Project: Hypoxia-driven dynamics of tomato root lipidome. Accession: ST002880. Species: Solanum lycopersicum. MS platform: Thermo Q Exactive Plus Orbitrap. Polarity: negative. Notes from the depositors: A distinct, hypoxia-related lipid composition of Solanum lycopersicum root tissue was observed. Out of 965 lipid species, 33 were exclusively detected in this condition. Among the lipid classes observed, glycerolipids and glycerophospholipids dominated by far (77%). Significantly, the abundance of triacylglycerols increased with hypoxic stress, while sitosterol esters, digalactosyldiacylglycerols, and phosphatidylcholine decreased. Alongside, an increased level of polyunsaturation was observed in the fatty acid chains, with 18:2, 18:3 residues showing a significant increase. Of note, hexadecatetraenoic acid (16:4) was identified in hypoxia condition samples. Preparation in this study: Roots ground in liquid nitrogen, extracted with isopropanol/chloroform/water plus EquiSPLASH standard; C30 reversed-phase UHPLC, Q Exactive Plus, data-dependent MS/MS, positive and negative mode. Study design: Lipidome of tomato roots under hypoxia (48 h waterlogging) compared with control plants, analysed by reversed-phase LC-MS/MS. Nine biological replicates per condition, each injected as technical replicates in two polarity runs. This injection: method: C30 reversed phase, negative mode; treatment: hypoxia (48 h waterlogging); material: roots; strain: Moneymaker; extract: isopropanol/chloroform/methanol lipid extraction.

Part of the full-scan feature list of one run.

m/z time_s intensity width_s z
207.9306 4 3.4e5 6 -
188.9324 4 2.2e5 6 -
180.9726 4 1.9e5 6 -
233.9304 4 1.7e5 6 -
129.9351 4 6.6e4 10 -
247.8796 5 8.0e4 22 -
258.9086 7 1.1e5 19 -
417.8758 8 1.8e5 16 -
295.8668 8 5.6e4 20 -
134.8937 9 3.1e5 3 -
134.8936 11 3.8e5 2 -
100.9245 12 4.9e5 6 -
144.9800 12 7.5e4 4 -
115.8799 12 7.1e4 4 -
115.9606 12 6.6e4 4 -
134.8937 16 3.9e5 4 -
128.9272 16 1.2e5 3 -
113.0230 16 7.5e4 11 -
117.9177 17 3.5e5 5 -
197.8072 17 1.3e5 5 -
195.8102 17 6.8e4 7 -
207.8362 17 5.5e4 4 -
115.9152 18 8.6e4 21 -
146.9375 19 9.0e4 20 -
131.0338 20 4.9e5 2 -
117.0180 20 4.1e5 2 -
112.9978 20 1.5e5 1 -
128.0340 20 1.3e5 3 -
293.1760 20 1.2e5 4 1
134.0460 20 8.2e4 2 -
201.1127 20 7.0e4 2 -
144.9174 20 1.1e5 18 -
147.9200 21 1.3e5 24 -
158.9772 22 7.0e4 29 -
190.9276 22 3.3e5 9 -
144.8660 22 8.5e4 5 -
115.8794 22 8.0e4 10 -
102.9305 24 7.6e4 20 -
116.9235 25 5.6e4 11 -
134.8934 25 4.8e5 6 -
134.9206 26 1.2e5 16 -
144.8668 26 7.3e4 5 -
115.8796 26 7.2e4 3 -
131.9144 27 4.1e5 8 -
160.9344 27 5.5e4 39 -
148.9379 29 6.8e4 28 -
134.8934 29 3.8e5 4 -
101.9323 29 2.9e5 24 -
100.9245 29 4.1e5 10 -
115.9599 29 7.6e4 11 -
144.9787 30 7.8e4 8 1
115.9156 31 7.5e4 12 -
115.8785 33 6.5e4 5 -
144.9164 34 8.5e4 12 -
115.9599 35 7.1e4 5 -
144.9790 36 6.9e4 5 -
144.8643 36 5.4e4 3 -
100.9245 37 3.7e5 4 -
134.8934 37 3.6e5 6 -
131.9144 37 3.7e5 4 -
115.9151 37 7.4e4 13 -
115.8791 38 6.5e4 4 -
193.9305 38 5.5e4 8 -
144.8659 38 6.8e4 4 -
201.1125 41 2.9e5 3 -
128.0340 41 2.7e5 3 -
129.0180 41 2.2e5 3 -
186.1127 41 2.0e5 3 -
221.0814 41 1.9e5 3 -
185.0811 41 1.8e5 3 -
113.0230 41 1.8e5 3 -
226.9780 41 1.7e5 3 -
171.0653 41 1.7e5 3 -
157.0496 41 1.4e5 3 -
215.1283 41 1.3e5 3 -
219.0141 41 1.3e5 3 -
145.0859 41 1.2e5 3 -
247.8795 41 1.1e5 3 -
112.9447 41 1.1e5 3 -
143.0338 41 1.1e5 3 -
241.9134 41 1.0e5 29 -
163.0239 41 1.0e5 3 -
158.9899 41 1.0e5 3 -
199.0969 41 9.9e4 3 -
122.0234 41 8.6e4 3 -
112.9875 41 8.5e4 3 -
261.1343 41 8.5e4 5 -
128.9272 41 8.0e4 5 -
165.0183 41 7.8e4 4 -
158.0812 41 7.3e4 3 -
116.0339 41 6.9e4 3 -
130.0497 41 6.9e4 4 -
147.0651 41 6.9e4 5 -
201.0762 41 6.7e4 3 -
211.0971 41 6.6e4 4 -
193.0343 41 6.5e4 4 -
134.0459 41 6.0e4 3 -
144.0655 41 5.5e4 3 -
231.0870 41 5.5e4 4 -
172.0969 41 5.4e4 4 -
